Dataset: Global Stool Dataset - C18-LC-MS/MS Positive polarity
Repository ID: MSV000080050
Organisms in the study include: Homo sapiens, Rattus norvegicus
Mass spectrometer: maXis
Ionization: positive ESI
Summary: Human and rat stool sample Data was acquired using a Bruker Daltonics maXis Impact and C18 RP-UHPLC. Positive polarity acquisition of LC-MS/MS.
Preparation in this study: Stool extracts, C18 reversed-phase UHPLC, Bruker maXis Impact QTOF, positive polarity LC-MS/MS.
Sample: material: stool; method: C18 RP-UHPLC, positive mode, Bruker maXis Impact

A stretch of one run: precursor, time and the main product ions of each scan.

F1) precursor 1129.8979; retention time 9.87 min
mz=135.117 int=1
mz=149.132 int=3
mz=151.147 int=1
mz=163.148 int=2
mz=169.121 int=3
mz=177.163 int=2
mz=181.122 int=1
mz=191.178 int=2
mz=195.137 int=3
mz=203.178 int=1
mz=205.194 int=1
mz=209.153 int=2
mz=217.193 int=1
mz=223.169 int=3
mz=231.210 int=1
mz=235.169 int=1
mz=237.184 int=1
mz=245.226 int=3
mz=249.184 int=3
mz=263.199 int=3
mz=277.215 int=2
mz=323.273 int=4
mz=324.276 int=1
mz=341.284 int=13
mz=342.286 int=4
mz=359.295 int=100
mz=360.297 int=25
mz=361.300 int=3
mz=699.569 int=1
mz=735.590 int=1

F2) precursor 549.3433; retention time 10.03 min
mz=107.085 int=1
mz=123.115 int=2
mz=135.118 int=3
mz=140.069 int=1
mz=147.118 int=1
mz=157.106 int=1
mz=165.869 int=1
mz=174.115 int=1
mz=180.102 int=17
mz=181.106 int=4
mz=199.117 int=1
mz=208.071 int=1
mz=219.955 int=1
mz=229.170 int=4
mz=230.169 int=2
mz=231.170 int=1
mz=242.139 int=2
mz=253.139 int=1
mz=257.165 int=100
mz=258.168 int=17
mz=259.171 int=3
mz=259.203 int=2
mz=260.158 int=1
mz=263.164 int=2
mz=271.165 int=1
mz=279.235 int=1
mz=289.170 int=2
mz=299.176 int=2
mz=307.190 int=1
mz=325.196 int=1
mz=327.214 int=1
mz=343.289 int=1
mz=451.275 int=2
mz=529.423 int=1
mz=547.305 int=1
mz=547.360 int=5

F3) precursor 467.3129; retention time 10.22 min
mz=91.925 int=14
mz=95.084 int=18
mz=98.982 int=22
mz=107.090 int=16
mz=109.060 int=13
mz=109.098 int=14
mz=121.107 int=13
mz=123.080 int=13
mz=129.072 int=14
mz=135.115 int=17
mz=141.070 int=13
mz=151.074 int=29
mz=155.009 int=39
mz=155.083 int=16
mz=161.136 int=29
mz=163.148 int=40
mz=166.093 int=14
mz=171.130 int=13
mz=173.139 int=13
mz=179.180 int=14
mz=180.109 int=14
mz=191.105 int=14
mz=192.110 int=15
mz=205.117 int=16
mz=215.180 int=15
mz=221.149 int=16
mz=289.143 int=13
mz=304.916 int=14
mz=317.243 int=20
mz=371.226 int=15
mz=376.193 int=13
mz=429.207 int=20
mz=447.215 int=46
mz=449.295 int=18
mz=465.300 int=24
mz=467.313 int=100

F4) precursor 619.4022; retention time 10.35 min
mz=140.066 int=10
mz=173.081 int=4
mz=186.962 int=3
mz=245.935 int=3
mz=254.920 int=4
mz=287.940 int=5
mz=290.925 int=5
mz=291.936 int=4
mz=319.223 int=14
mz=321.240 int=16
mz=323.255 int=39
mz=331.955 int=5
mz=339.217 int=3
mz=351.960 int=9
mz=353.951 int=4
mz=357.225 int=4
mz=393.966 int=11
mz=395.964 int=6
mz=411.975 int=4
mz=413.976 int=6
mz=415.976 int=11
mz=433.975 int=4
mz=435.973 int=4
mz=455.984 int=11
mz=457.986 int=4
mz=475.988 int=13
mz=477.988 int=26
mz=496.002 int=4
mz=538.012 int=3
mz=540.008 int=35
mz=541.008 int=3
mz=558.017 int=19
mz=559.230 int=3
mz=561.394 int=9
mz=562.400 int=4
mz=619.402 int=100

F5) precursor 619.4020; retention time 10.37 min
mz=140.068 int=13
mz=186.963 int=4
mz=201.067 int=5
mz=206.971 int=4
mz=269.938 int=7
mz=274.934 int=5
mz=289.943 int=7
mz=291.938 int=4
mz=309.953 int=4
mz=319.228 int=14
mz=321.240 int=25
mz=323.215 int=4
mz=323.254 int=22
mz=331.956 int=8
mz=333.948 int=6
mz=336.942 int=4
mz=349.964 int=5
mz=351.960 int=7
mz=353.962 int=5
mz=373.966 int=4
mz=393.969 int=12
mz=411.976 int=6
mz=413.976 int=10
mz=415.973 int=11
mz=455.987 int=14
mz=457.985 int=6
mz=475.992 int=7
mz=477.988 int=23
mz=479.004 int=4
mz=540.008 int=44
mz=540.079 int=4
mz=541.002 int=5
mz=558.016 int=24
mz=561.395 int=11
mz=602.020 int=4
mz=619.402 int=100

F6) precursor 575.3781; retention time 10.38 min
mz=136.075 int=3
mz=140.068 int=3
mz=144.090 int=4
mz=147.122 int=4
mz=161.133 int=6
mz=167.129 int=3
mz=219.080 int=3
mz=243.171 int=3
mz=261.146 int=5
mz=263.182 int=3
mz=291.193 int=4
mz=295.155 int=3
mz=297.164 int=7
mz=301.136 int=3
mz=311.171 int=3
mz=311.217 int=7
mz=323.259 int=4
mz=339.228 int=4
mz=353.227 int=6
mz=355.244 int=3
mz=380.915 int=4
mz=382.290 int=3
mz=387.296 int=3
mz=405.020 int=3
mz=442.947 int=3
mz=459.341 int=3
mz=460.349 int=3
mz=492.328 int=3
mz=517.367 int=11
mz=518.376 int=4
mz=537.338 int=4
mz=550.344 int=4
mz=558.387 int=4
mz=572.370 int=5
mz=573.373 int=10
mz=575.378 int=100

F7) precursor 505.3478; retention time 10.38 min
mz=95.086 int=11
mz=98.111 int=10
mz=128.840 int=10
mz=136.121 int=10
mz=140.067 int=10
mz=149.099 int=15
mz=149.130 int=17
mz=151.075 int=16
mz=155.081 int=9
mz=161.131 int=26
mz=168.112 int=11
mz=169.104 int=13
mz=184.122 int=10
mz=197.199 int=10
mz=205.159 int=13
mz=208.095 int=10
mz=212.099 int=10
mz=217.157 int=10
mz=219.183 int=11
mz=245.160 int=10
mz=249.183 int=12
mz=265.177 int=11
mz=279.190 int=10
mz=281.167 int=10
mz=285.248 int=13
mz=345.244 int=9
mz=423.368 int=10
mz=447.235 int=10
mz=451.315 int=11
mz=460.361 int=11
mz=467.340 int=15
mz=473.329 int=10
mz=487.338 int=19
mz=488.334 int=14
mz=503.335 int=30
mz=505.348 int=100

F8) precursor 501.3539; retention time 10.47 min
mz=92.003 int=5
mz=95.087 int=4
mz=108.078 int=4
mz=119.087 int=5
mz=121.064 int=4
mz=123.120 int=4
mz=123.142 int=4
mz=135.116 int=7
mz=145.101 int=4
mz=163.110 int=7
mz=163.147 int=4
mz=177.166 int=6
mz=187.156 int=5
mz=198.103 int=4
mz=219.216 int=4
mz=228.110 int=4
mz=229.131 int=4
mz=229.195 int=5
mz=235.149 int=4
mz=239.162 int=6
mz=245.154 int=4
mz=261.186 int=5
mz=273.253 int=4
mz=295.193 int=4
mz=299.240 int=4
mz=328.301 int=4
mz=332.148 int=4
mz=334.191 int=4
mz=481.178 int=5
mz=481.338 int=4
mz=482.335 int=4
mz=487.349 int=6
mz=498.365 int=5
mz=499.327 int=5
mz=499.366 int=11
mz=501.352 int=100

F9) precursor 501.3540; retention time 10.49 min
mz=93.072 int=6
mz=95.084 int=6
mz=99.040 int=6
mz=104.084 int=7
mz=110.104 int=6
mz=127.041 int=6
mz=133.084 int=6
mz=149.130 int=6
mz=163.116 int=6
mz=180.104 int=6
mz=192.096 int=6
mz=201.128 int=6
mz=208.146 int=6
mz=215.179 int=7
mz=217.204 int=6
mz=219.148 int=6
mz=222.195 int=7
mz=225.180 int=6
mz=237.126 int=7
mz=252.256 int=6
mz=273.142 int=6
mz=289.000 int=6
mz=299.236 int=9
mz=315.962 int=8
mz=333.809 int=7
mz=335.278 int=6
mz=384.844 int=6
mz=405.316 int=6
mz=415.188 int=8
mz=441.319 int=6
mz=459.277 int=6
mz=499.298 int=7
mz=499.338 int=8
mz=499.377 int=34
mz=499.444 int=9
mz=501.353 int=100

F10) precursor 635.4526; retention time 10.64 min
mz=107.084 int=15
mz=133.099 int=14
mz=135.126 int=15
mz=172.070 int=13
mz=181.100 int=25
mz=198.911 int=15
mz=205.160 int=31
mz=221.148 int=14
mz=233.202 int=15
mz=264.241 int=13
mz=277.101 int=18
mz=290.146 int=15
mz=299.254 int=20
mz=321.237 int=57
mz=323.307 int=16
mz=327.230 int=19
mz=335.120 int=15
mz=337.209 int=53
mz=338.226 int=18
mz=339.257 int=16
mz=355.216 int=100
mz=356.216 int=43
mz=371.188 int=17
mz=373.131 int=13
mz=373.226 int=44
mz=374.235 int=24
mz=413.266 int=17
mz=422.257 int=15
mz=563.375 int=13
mz=569.269 int=13
mz=576.233 int=13
mz=632.372 int=20
mz=633.426 int=21
mz=633.472 int=40
mz=633.534 int=30
mz=635.450 int=39

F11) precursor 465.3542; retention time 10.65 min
mz=95.084 int=4
mz=109.100 int=7
mz=111.049 int=3
mz=119.085 int=4
mz=123.119 int=6
mz=137.097 int=13
mz=147.110 int=3
mz=149.096 int=3
mz=149.134 int=4
mz=151.076 int=5
mz=151.110 int=8
mz=159.114 int=5
mz=163.147 int=4
mz=165.091 int=100
mz=166.094 int=19
mz=175.079 int=3
mz=177.091 int=6
mz=177.113 int=3
mz=179.109 int=3
mz=181.157 int=4
mz=188.043 int=3
mz=189.091 int=4
mz=191.107 int=4
mz=201.163 int=4
mz=205.124 int=12
mz=205.157 int=4
mz=206.126 int=4
mz=207.176 int=3
mz=221.151 int=6
mz=241.191 int=3
mz=247.234 int=3
mz=250.177 int=3
mz=315.229 int=4
mz=357.272 int=4
mz=358.281 int=3
mz=463.294 int=4

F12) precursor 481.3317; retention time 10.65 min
mz=74.967 int=8
mz=101.062 int=8
mz=109.106 int=7
mz=121.099 int=16
mz=133.100 int=8
mz=137.096 int=7
mz=139.015 int=8
mz=147.115 int=10
mz=155.106 int=9
mz=161.103 int=7
mz=165.092 int=80
mz=167.107 int=12
mz=189.160 int=14
mz=203.149 int=8
mz=203.178 int=9
mz=205.159 int=13
mz=207.146 int=7
mz=207.174 int=7
mz=221.152 int=10
mz=261.183 int=9
mz=263.137 int=14
mz=317.243 int=20
mz=318.252 int=9
mz=321.270 int=11
mz=333.273 int=11
mz=357.308 int=7
mz=373.265 int=12
mz=385.238 int=13
mz=391.293 int=10
mz=397.348 int=7
mz=411.316 int=10
mz=447.342 int=8
mz=452.334 int=7
mz=478.325 int=13
mz=479.324 int=11
mz=481.329 int=100

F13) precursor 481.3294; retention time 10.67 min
mz=107.053 int=12
mz=107.082 int=18
mz=109.101 int=19
mz=119.085 int=18
mz=133.099 int=13
mz=137.113 int=11
mz=140.068 int=14
mz=147.116 int=22
mz=149.092 int=15
mz=157.100 int=16
mz=161.098 int=29
mz=165.090 int=86
mz=166.093 int=28
mz=176.117 int=11
mz=181.074 int=12
mz=181.095 int=12
mz=189.009 int=14
mz=189.166 int=18
mz=193.097 int=11
mz=193.117 int=23
mz=199.110 int=20
mz=201.086 int=13
mz=203.107 int=14
mz=205.158 int=18
mz=205.191 int=14
mz=209.134 int=12
mz=231.137 int=12
mz=241.183 int=11
mz=249.182 int=12
mz=313.258 int=15
mz=315.230 int=18
mz=317.244 int=25
mz=340.727 int=12
mz=420.286 int=11
mz=479.347 int=14
mz=481.329 int=100

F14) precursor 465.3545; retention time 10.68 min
mz=65.894 int=3
mz=91.054 int=4
mz=107.045 int=3
mz=109.066 int=3
mz=109.100 int=3
mz=113.058 int=2
mz=135.080 int=2
mz=135.117 int=4
mz=137.096 int=5
mz=137.130 int=2
mz=138.097 int=2
mz=144.078 int=2
mz=147.118 int=4
mz=149.130 int=3
mz=150.097 int=4
mz=151.073 int=5
mz=163.149 int=3
mz=165.091 int=100
mz=166.094 int=19
mz=167.095 int=3
mz=179.107 int=4
mz=181.103 int=2
mz=203.105 int=3
mz=205.123 int=12
mz=206.120 int=3
mz=207.172 int=3
mz=209.163 int=2
mz=223.144 int=3
mz=313.211 int=3
mz=315.228 int=6
mz=317.243 int=3
mz=357.281 int=2
mz=387.334 int=3
mz=403.193 int=2
mz=450.307 int=2
mz=463.285 int=3

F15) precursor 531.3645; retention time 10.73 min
mz=110.971 int=13
mz=130.063 int=16
mz=137.102 int=13
mz=137.130 int=16
mz=138.069 int=15
mz=142.937 int=12
mz=164.184 int=13
mz=166.164 int=12
mz=181.103 int=12
mz=185.097 int=13
mz=185.129 int=18
mz=215.180 int=12
mz=221.151 int=14
mz=225.184 int=12
mz=227.135 int=13
mz=244.069 int=13
mz=273.124 int=40
mz=274.129 int=13
mz=277.181 int=13
mz=279.152 int=15
mz=280.166 int=12
mz=290.960 int=13
mz=321.240 int=28
mz=324.051 int=13
mz=331.174 int=12
mz=395.221 int=18
mz=397.268 int=14
mz=403.270 int=12
mz=409.263 int=18
mz=429.361 int=13
mz=460.184 int=15
mz=480.365 int=15
mz=496.225 int=14
mz=516.369 int=26
mz=529.348 int=20
mz=531.365 int=100

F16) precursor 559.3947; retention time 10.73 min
mz=95.088 int=17
mz=139.111 int=16
mz=140.066 int=15
mz=149.093 int=21
mz=153.092 int=15
mz=159.115 int=17
mz=163.152 int=20
mz=171.104 int=15
mz=171.122 int=15
mz=187.150 int=24
mz=212.036 int=15
mz=224.134 int=15
mz=234.096 int=15
mz=242.172 int=16
mz=248.100 int=18
mz=249.122 int=15
mz=250.165 int=18
mz=261.146 int=22
mz=280.700 int=15
mz=301.203 int=16
mz=318.208 int=16
mz=319.218 int=22
mz=348.320 int=16
mz=394.362 int=16
mz=404.140 int=16
mz=413.270 int=16
mz=424.977 int=16
mz=441.309 int=15
mz=443.328 int=15
mz=450.231 int=15
mz=455.892 int=15
mz=475.147 int=17
mz=479.303 int=15
mz=503.389 int=15
mz=557.377 int=60
mz=559.395 int=100

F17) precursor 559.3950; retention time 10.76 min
mz=95.083 int=24
mz=99.050 int=15
mz=105.068 int=13
mz=112.071 int=15
mz=119.017 int=13
mz=127.079 int=15
mz=133.104 int=14
mz=139.033 int=13
mz=152.152 int=14
mz=178.000 int=17
mz=185.138 int=14
mz=192.187 int=14
mz=193.032 int=14
mz=207.141 int=13
mz=228.182 int=13
mz=235.140 int=14
mz=244.134 int=14
mz=249.186 int=20
mz=250.130 int=13
mz=255.176 int=14
mz=259.132 int=14
mz=276.186 int=13
mz=317.968 int=14
mz=319.229 int=22
mz=321.240 int=31
mz=329.145 int=16
mz=401.318 int=14
mz=421.224 int=14
mz=429.210 int=16
mz=461.351 int=17
mz=467.393 int=14
mz=484.255 int=15
mz=517.870 int=15
mz=541.395 int=17
mz=557.380 int=50
mz=559.398 int=100

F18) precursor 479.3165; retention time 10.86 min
mz=133.086 int=15
mz=139.111 int=11
mz=145.069 int=10
mz=149.096 int=11
mz=149.134 int=13
mz=150.060 int=11
mz=161.098 int=10
mz=161.130 int=16
mz=163.145 int=15
mz=165.092 int=75
mz=166.090 int=18
mz=175.151 int=17
mz=177.093 int=16
mz=178.033 int=12
mz=199.160 int=12
mz=217.153 int=11
mz=221.151 int=18
mz=235.169 int=17
mz=235.201 int=10
mz=242.162 int=11
mz=245.189 int=12
mz=247.161 int=18
mz=309.254 int=12
mz=311.192 int=11
mz=319.260 int=17
mz=329.195 int=14
mz=338.246 int=11
mz=339.270 int=12
mz=355.260 int=13
mz=357.276 int=30
mz=395.256 int=19
mz=418.357 int=11
mz=441.328 int=12
mz=445.324 int=16
mz=477.323 int=12
mz=479.313 int=100

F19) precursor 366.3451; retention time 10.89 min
mz=109.103 int=6
mz=111.066 int=6
mz=120.082 int=5
mz=121.062 int=9
mz=131.103 int=5
mz=133.098 int=8
mz=135.066 int=6
mz=144.087 int=5
mz=147.042 int=5
mz=147.123 int=7
mz=148.075 int=5
mz=149.102 int=7
mz=158.957 int=5
mz=160.998 int=5
mz=191.149 int=5
mz=195.036 int=5
mz=199.969 int=5
mz=205.092 int=7
mz=212.117 int=5
mz=217.040 int=6
mz=219.213 int=6
mz=223.061 int=6
mz=242.125 int=5
mz=244.121 int=7
mz=296.331 int=100
mz=297.334 int=16
mz=298.212 int=5
mz=303.200 int=5
mz=324.322 int=5
mz=327.224 int=5
mz=332.159 int=7
mz=341.703 int=6
mz=350.151 int=6
mz=361.066 int=6
mz=364.322 int=6
mz=366.346 int=82

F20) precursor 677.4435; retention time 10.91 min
mz=114.083 int=5
mz=140.069 int=6
mz=180.105 int=10
mz=181.071 int=5
mz=181.122 int=5
mz=191.094 int=5
mz=215.141 int=6
mz=234.114 int=6
mz=245.075 int=5
mz=258.147 int=5
mz=266.251 int=5
mz=268.119 int=5
mz=290.187 int=5
mz=303.183 int=6
mz=307.225 int=5
mz=309.189 int=6
mz=340.290 int=9
mz=347.243 int=6
mz=354.707 int=6
mz=359.187 int=6
mz=365.707 int=5
mz=369.110 int=6
mz=375.241 int=6
mz=381.154 int=5
mz=384.118 int=5
mz=385.971 int=5
mz=439.281 int=5
mz=453.285 int=6
mz=509.183 int=6
mz=546.313 int=5
mz=556.370 int=6
mz=598.269 int=5
mz=619.441 int=6
mz=674.461 int=6
mz=675.439 int=9
mz=677.442 int=100

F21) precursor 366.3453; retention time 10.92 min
mz=91.069 int=9
mz=105.072 int=6
mz=107.084 int=8
mz=109.101 int=8
mz=109.118 int=6
mz=123.113 int=6
mz=124.085 int=6
mz=129.068 int=6
mz=135.119 int=7
mz=137.134 int=6
mz=139.111 int=6
mz=140.064 int=6
mz=140.997 int=6
mz=177.158 int=6
mz=207.135 int=6
mz=230.107 int=6
mz=236.046 int=9
mz=239.103 int=7
mz=270.121 int=7
mz=271.125 int=7
mz=274.975 int=6
mz=277.270 int=7
mz=282.312 int=6
mz=283.314 int=7
mz=285.167 int=6
mz=296.328 int=100
mz=297.336 int=27
mz=306.052 int=6
mz=315.050 int=7
mz=317.932 int=7
mz=325.226 int=7
mz=327.224 int=11
mz=328.240 int=6
mz=338.360 int=7
mz=347.185 int=7
mz=366.349 int=66

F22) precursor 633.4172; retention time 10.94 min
mz=133.062 int=4
mz=133.110 int=4
mz=138.051 int=6
mz=191.142 int=4
mz=251.149 int=4
mz=295.172 int=4
mz=307.176 int=4
mz=308.100 int=4
mz=320.254 int=6
mz=321.237 int=7
mz=327.228 int=6
mz=331.297 int=4
mz=333.192 int=4
mz=333.236 int=6
mz=337.230 int=6
mz=344.251 int=4
mz=349.236 int=5
mz=350.162 int=4
mz=357.282 int=4
mz=361.268 int=4
mz=372.282 int=4
mz=383.071 int=4
mz=385.655 int=4
mz=393.218 int=7
mz=393.722 int=4
mz=410.994 int=4
mz=459.183 int=4
mz=482.192 int=4
mz=497.235 int=4
mz=575.410 int=8
mz=576.399 int=4
mz=577.397 int=4
mz=585.526 int=4
mz=630.433 int=5
mz=631.446 int=13
mz=633.418 int=100

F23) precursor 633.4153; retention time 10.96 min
mz=107.070 int=5
mz=111.072 int=5
mz=140.069 int=6
mz=148.041 int=5
mz=161.127 int=6
mz=180.144 int=6
mz=181.007 int=7
mz=193.117 int=5
mz=198.068 int=6
mz=227.138 int=6
mz=233.169 int=6
mz=233.758 int=6
mz=236.037 int=5
mz=272.942 int=7
mz=283.130 int=5
mz=285.177 int=5
mz=289.132 int=5
mz=311.132 int=6
mz=320.265 int=5
mz=321.241 int=10
mz=327.231 int=8
mz=334.234 int=6
mz=335.262 int=8
mz=344.199 int=6
mz=345.155 int=9
mz=346.156 int=7
mz=353.230 int=7
mz=359.191 int=6
mz=359.225 int=6
mz=359.255 int=7
mz=481.316 int=6
mz=573.321 int=8
mz=586.494 int=6
mz=630.430 int=8
mz=631.449 int=11
mz=633.415 int=100

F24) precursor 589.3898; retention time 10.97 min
mz=68.018 int=5
mz=107.086 int=7
mz=119.088 int=4
mz=119.114 int=4
mz=121.099 int=12
mz=140.068 int=6
mz=143.092 int=5
mz=159.104 int=5
mz=163.149 int=11
mz=173.136 int=8
mz=185.133 int=6
mz=189.130 int=6
mz=189.890 int=5
mz=199.012 int=6
mz=200.129 int=5
mz=213.163 int=8
mz=277.214 int=10
mz=291.231 int=6
mz=293.208 int=7
mz=301.157 int=6
mz=311.255 int=5
mz=314.148 int=5
mz=319.223 int=6
mz=351.294 int=8
mz=353.144 int=5
mz=359.297 int=5
mz=387.324 int=5
mz=387.801 int=5
mz=409.299 int=7
mz=433.320 int=5
mz=531.388 int=7
mz=553.336 int=6
mz=555.448 int=5
mz=586.417 int=6
mz=587.419 int=5
mz=589.390 int=100

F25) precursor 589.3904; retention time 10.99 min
mz=95.085 int=6
mz=98.975 int=6
mz=99.080 int=6
mz=109.101 int=9
mz=121.099 int=8
mz=122.930 int=6
mz=126.096 int=6
mz=135.113 int=8
mz=145.105 int=9
mz=147.080 int=7
mz=148.119 int=6
mz=149.054 int=6
mz=151.111 int=9
mz=161.132 int=11
mz=175.146 int=8
mz=277.210 int=22
mz=279.238 int=9
mz=291.218 int=6
mz=297.139 int=6
mz=299.054 int=8
mz=307.068 int=6
mz=357.271 int=7
mz=361.289 int=6
mz=363.165 int=6
mz=413.383 int=6
mz=417.365 int=5
mz=468.533 int=6
mz=469.299 int=5
mz=499.328 int=5
mz=530.412 int=6
mz=531.385 int=14
mz=535.404 int=6
mz=537.437 int=5
mz=587.418 int=7
mz=587.430 int=6
mz=589.392 int=100

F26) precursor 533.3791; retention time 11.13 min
mz=102.066 int=6
mz=111.047 int=10
mz=114.143 int=5
mz=114.881 int=5
mz=135.117 int=5
mz=137.094 int=5
mz=140.067 int=11
mz=148.119 int=9
mz=167.005 int=6
mz=177.079 int=5
mz=177.165 int=6
mz=183.117 int=7
mz=186.167 int=6
mz=227.177 int=8
mz=229.192 int=5
mz=247.215 int=5
mz=267.162 int=11
mz=277.208 int=7
mz=279.159 int=10
mz=281.172 int=10
mz=282.181 int=7
mz=285.170 int=6
mz=303.184 int=21
mz=309.200 int=10
mz=314.229 int=5
mz=341.254 int=5
mz=369.198 int=5
mz=369.286 int=7
mz=374.210 int=5
mz=405.724 int=5
mz=431.268 int=6
mz=477.334 int=11
mz=515.368 int=7
mz=517.381 int=11
mz=531.368 int=34
mz=533.379 int=100

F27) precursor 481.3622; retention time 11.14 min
mz=111.041 int=11
mz=121.066 int=12
mz=123.113 int=11
mz=134.978 int=12
mz=135.082 int=10
mz=140.066 int=14
mz=149.097 int=14
mz=162.138 int=12
mz=163.144 int=21
mz=165.089 int=17
mz=173.133 int=10
mz=180.993 int=12
mz=187.149 int=17
mz=189.161 int=16
mz=191.108 int=19
mz=203.141 int=11
mz=209.154 int=14
mz=211.209 int=11
mz=215.182 int=11
mz=221.149 int=13
mz=225.111 int=11
mz=260.179 int=10
mz=275.757 int=11
mz=301.155 int=11
mz=307.235 int=15
mz=315.230 int=18
mz=383.165 int=12
mz=397.304 int=15
mz=398.306 int=11
mz=437.405 int=11
mz=442.324 int=11
mz=447.351 int=13
mz=463.351 int=12
mz=465.362 int=14
mz=479.313 int=37
mz=481.363 int=100

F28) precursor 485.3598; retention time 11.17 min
mz=87.871 int=8
mz=96.093 int=9
mz=101.058 int=12
mz=105.070 int=8
mz=113.130 int=8
mz=122.037 int=9
mz=149.098 int=8
mz=151.110 int=8
mz=159.119 int=8
mz=163.149 int=10
mz=165.079 int=8
mz=167.098 int=8
mz=187.109 int=10
mz=189.164 int=10
mz=196.103 int=9
mz=197.186 int=8
mz=198.188 int=7
mz=205.082 int=11
mz=207.049 int=8
mz=219.138 int=8
mz=220.103 int=8
mz=232.214 int=9
mz=237.193 int=8
mz=273.126 int=8
mz=288.112 int=8
mz=291.265 int=8
mz=299.195 int=8
mz=335.295 int=10
mz=387.320 int=8
mz=440.374 int=8
mz=448.251 int=8
mz=482.324 int=8
mz=482.366 int=17
mz=483.299 int=10
mz=483.353 int=9
mz=485.358 int=100

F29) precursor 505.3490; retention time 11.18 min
mz=99.079 int=9
mz=106.945 int=9
mz=117.070 int=14
mz=123.073 int=10
mz=136.073 int=10
mz=140.070 int=17
mz=149.095 int=13
mz=161.137 int=10
mz=173.127 int=13
mz=187.028 int=9
mz=195.097 int=9
mz=197.187 int=23
mz=217.099 int=9
mz=234.160 int=10
mz=247.167 int=9
mz=251.126 int=12
mz=253.136 int=10
mz=254.147 int=14
mz=255.158 int=10
mz=262.103 int=9
mz=279.229 int=10
mz=281.174 int=23
mz=281.215 int=9
mz=282.169 int=18
mz=283.186 int=20
mz=284.189 int=16
mz=310.131 int=9
mz=311.218 int=22
mz=435.283 int=9
mz=465.334 int=20
mz=466.335 int=9
mz=483.346 int=14
mz=502.361 int=9
mz=503.332 int=15
mz=503.373 int=17
mz=505.349 int=100

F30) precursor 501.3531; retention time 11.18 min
mz=105.068 int=13
mz=107.086 int=26
mz=109.105 int=16
mz=117.067 int=15
mz=133.099 int=17
mz=135.117 int=17
mz=142.066 int=11
mz=155.141 int=11
mz=163.150 int=19
mz=169.137 int=11
mz=170.040 int=11
mz=173.099 int=11
mz=180.111 int=11
mz=187.144 int=12
mz=201.154 int=12
mz=203.113 int=11
mz=207.171 int=20
mz=212.042 int=11
mz=224.203 int=12
mz=227.092 int=11
mz=237.159 int=12
mz=239.242 int=11
mz=266.209 int=19
mz=275.209 int=11
mz=279.160 int=14
mz=281.173 int=14
mz=286.141 int=11
mz=299.140 int=11
mz=324.274 int=11
mz=335.140 int=11
mz=357.276 int=13
mz=388.804 int=13
mz=498.318 int=13
mz=498.365 int=35
mz=499.376 int=18
mz=501.351 int=100

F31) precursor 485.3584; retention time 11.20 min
mz=95.085 int=12
mz=97.099 int=7
mz=119.087 int=7
mz=123.120 int=22
mz=133.103 int=7
mz=137.165 int=7
mz=142.073 int=7
mz=143.084 int=7
mz=149.136 int=7
mz=152.076 int=7
mz=156.083 int=9
mz=165.091 int=8
mz=167.098 int=7
mz=178.049 int=8
mz=179.145 int=7
mz=186.069 int=7
mz=187.033 int=7
mz=187.147 int=7
mz=197.193 int=8
mz=203.050 int=7
mz=209.160 int=9
mz=221.155 int=7
mz=259.749 int=7
mz=274.231 int=7
mz=289.226 int=8
mz=319.263 int=7
mz=321.280 int=13
mz=357.829 int=7
mz=384.158 int=8
mz=429.336 int=8
mz=435.325 int=11
mz=456.763 int=7
mz=482.364 int=21
mz=483.307 int=10
mz=483.342 int=10
mz=485.358 int=100

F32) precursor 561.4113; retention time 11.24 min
mz=107.084 int=25
mz=109.105 int=17
mz=121.106 int=14
mz=147.114 int=24
mz=157.095 int=14
mz=165.087 int=15
mz=168.104 int=15
mz=169.106 int=16
mz=170.105 int=19
mz=190.167 int=14
mz=201.069 int=15
mz=201.120 int=14
mz=224.107 int=17
mz=239.058 int=13
mz=252.070 int=13
mz=254.088 int=22
mz=261.179 int=20
mz=279.200 int=15
mz=284.184 int=17
mz=297.141 int=13
mz=298.103 int=13
mz=306.274 int=13
mz=317.203 int=18
mz=353.174 int=14
mz=357.277 int=16
mz=376.255 int=15
mz=399.180 int=15
mz=403.193 int=13
mz=434.346 int=14
mz=501.375 int=13
mz=541.388 int=14
mz=543.403 int=21
mz=544.306 int=14
mz=559.316 int=40
mz=559.388 int=74
mz=561.411 int=100

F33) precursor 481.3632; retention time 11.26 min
mz=107.084 int=23
mz=111.045 int=19
mz=119.083 int=25
mz=128.081 int=17
mz=135.115 int=15
mz=137.096 int=19
mz=149.043 int=15
mz=161.097 int=20
mz=165.093 int=76
mz=189.163 int=18
mz=201.050 int=14
mz=207.029 int=35
mz=207.054 int=26
mz=209.149 int=15
mz=215.185 int=14
mz=220.144 int=15
mz=223.064 int=26
mz=225.043 int=30
mz=227.043 int=16
mz=281.051 int=48
mz=282.049 int=25
mz=283.047 int=18
mz=285.224 int=19
mz=299.061 int=64
mz=300.062 int=23
mz=301.053 int=19
mz=335.294 int=22
mz=355.079 int=14
mz=357.280 int=72
mz=388.334 int=19
mz=395.203 int=15
mz=410.177 int=15
mz=447.351 int=16
mz=479.310 int=18
mz=479.344 int=23
mz=481.365 int=100

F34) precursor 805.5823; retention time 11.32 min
mz=120.082 int=6
mz=121.097 int=6
mz=140.069 int=6
mz=158.967 int=6
mz=171.081 int=8
mz=201.162 int=7
mz=203.180 int=6
mz=221.139 int=7
mz=270.180 int=6
mz=277.287 int=6
mz=339.261 int=6
mz=351.280 int=6
mz=354.318 int=5
mz=364.132 int=6
mz=439.165 int=6
mz=447.666 int=6
mz=449.318 int=8
mz=453.261 int=6
mz=456.036 int=6
mz=465.345 int=6
mz=505.416 int=5
mz=508.334 int=6
mz=511.368 int=10
mz=540.332 int=6
mz=550.335 int=5
mz=555.410 int=6
mz=556.413 int=9
mz=676.265 int=7
mz=678.537 int=6
mz=680.499 int=45
mz=680.589 int=6
mz=681.502 int=15
mz=682.555 int=6
mz=741.524 int=6
mz=803.564 int=16
mz=805.579 int=100

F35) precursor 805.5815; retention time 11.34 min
mz=97.119 int=11
mz=114.922 int=10
mz=167.103 int=11
mz=167.178 int=11
mz=168.100 int=11
mz=180.101 int=15
mz=190.065 int=10
mz=263.140 int=10
mz=263.198 int=9
mz=278.271 int=10
mz=316.195 int=9
mz=349.320 int=10
mz=378.999 int=10
mz=414.342 int=10
mz=425.305 int=10
mz=432.311 int=18
mz=445.369 int=10
mz=482.352 int=9
mz=498.300 int=10
mz=502.293 int=10
mz=508.195 int=10
mz=521.327 int=10
mz=532.299 int=13
mz=537.282 int=12
mz=539.464 int=11
mz=555.416 int=28
mz=594.333 int=11
mz=645.278 int=10
mz=647.269 int=10
mz=680.491 int=29
mz=681.499 int=24
mz=738.534 int=10
mz=748.839 int=12
mz=761.621 int=9
mz=767.089 int=12
mz=805.587 int=100

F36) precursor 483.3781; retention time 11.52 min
mz=120.086 int=11
mz=121.066 int=12
mz=124.128 int=11
mz=128.060 int=11
mz=129.061 int=12
mz=129.098 int=12
mz=133.061 int=11
mz=133.101 int=11
mz=137.076 int=12
mz=144.101 int=18
mz=155.126 int=11
mz=163.116 int=11
mz=164.155 int=12
mz=165.169 int=12
mz=175.156 int=13
mz=177.131 int=12
mz=180.100 int=14
mz=181.070 int=12
mz=184.984 int=11
mz=188.070 int=12
mz=201.177 int=12
mz=203.141 int=16
mz=205.121 int=14
mz=207.172 int=19
mz=264.170 int=11
mz=309.263 int=11
mz=337.177 int=11
mz=370.195 int=12
mz=380.008 int=12
mz=387.418 int=13
mz=411.329 int=19
mz=429.336 int=11
mz=449.283 int=13
mz=469.273 int=11
mz=481.367 int=50
mz=483.380 int=100

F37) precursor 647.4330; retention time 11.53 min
mz=105.070 int=6
mz=110.065 int=5
mz=140.067 int=8
mz=151.112 int=5
mz=155.012 int=5
mz=165.113 int=6
mz=165.964 int=6
mz=180.102 int=9
mz=212.241 int=6
mz=213.015 int=8
mz=213.212 int=5
mz=221.160 int=5
mz=224.998 int=5
mz=247.243 int=6
mz=257.218 int=5
mz=283.240 int=5
mz=306.271 int=5
mz=321.208 int=7
mz=321.241 int=12
mz=322.250 int=7
mz=335.198 int=10
mz=346.682 int=7
mz=351.251 int=15
mz=362.234 int=5
mz=380.206 int=5
mz=389.129 int=5
mz=407.095 int=6
mz=437.243 int=5
mz=437.272 int=5
mz=459.302 int=5
mz=485.275 int=5
mz=565.424 int=6
mz=589.428 int=10
mz=590.432 int=11
mz=591.859 int=6
mz=647.433 int=100

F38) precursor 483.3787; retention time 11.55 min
mz=65.902 int=10
mz=99.040 int=12
mz=107.090 int=12
mz=131.086 int=10
mz=133.082 int=9
mz=138.100 int=10
mz=163.155 int=10
mz=165.089 int=10
mz=180.097 int=10
mz=187.109 int=10
mz=188.073 int=10
mz=191.070 int=10
mz=192.111 int=10
mz=205.203 int=12
mz=206.935 int=12
mz=207.178 int=10
mz=224.069 int=10
mz=237.790 int=11
mz=248.113 int=10
mz=260.208 int=11
mz=262.158 int=14
mz=294.281 int=10
mz=303.205 int=11
mz=305.246 int=10
mz=315.336 int=12
mz=321.205 int=13
mz=338.207 int=10
mz=354.202 int=10
mz=361.202 int=11
mz=397.415 int=12
mz=403.130 int=10
mz=414.807 int=11
mz=423.348 int=12
mz=480.354 int=11
mz=481.362 int=28
mz=483.379 int=100

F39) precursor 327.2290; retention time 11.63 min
mz=91.052 int=11
mz=107.082 int=12
mz=121.101 int=12
mz=124.081 int=10
mz=125.095 int=12
mz=132.080 int=12
mz=135.117 int=13
mz=139.109 int=15
mz=140.074 int=17
mz=140.997 int=12
mz=146.113 int=17
mz=149.129 int=20
mz=151.077 int=13
mz=151.148 int=12
mz=153.166 int=11
mz=161.134 int=12
mz=165.112 int=12
mz=171.117 int=10
mz=173.131 int=11
mz=175.077 int=20
mz=178.075 int=12
mz=195.008 int=10
mz=195.077 int=13
mz=210.017 int=12
mz=228.110 int=16
mz=247.237 int=13
mz=253.122 int=14
mz=277.221 int=11
mz=281.057 int=11
mz=281.173 int=11
mz=283.153 int=12
mz=287.127 int=12
mz=299.185 int=16
mz=311.175 int=11
mz=320.123 int=13
mz=327.233 int=100

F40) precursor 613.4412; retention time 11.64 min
mz=135.118 int=10
mz=139.115 int=10
mz=141.163 int=10
mz=143.111 int=11
mz=147.116 int=11
mz=148.095 int=11
mz=149.130 int=16
mz=151.097 int=11
mz=175.006 int=11
mz=187.142 int=10
mz=206.107 int=10
mz=208.111 int=13
mz=217.190 int=20
mz=219.139 int=11
mz=229.023 int=12
mz=247.244 int=11
mz=265.248 int=25
mz=269.188 int=10
mz=276.933 int=10
mz=279.122 int=16
mz=287.144 int=10
mz=311.294 int=17
mz=313.226 int=11
mz=333.239 int=13
mz=335.130 int=11
mz=401.300 int=11
mz=453.239 int=11
mz=479.246 int=10
mz=493.281 int=10
mz=503.492 int=10
mz=530.251 int=10
mz=577.365 int=12
mz=585.161 int=11
mz=610.452 int=12
mz=611.423 int=30
mz=613.442 int=100
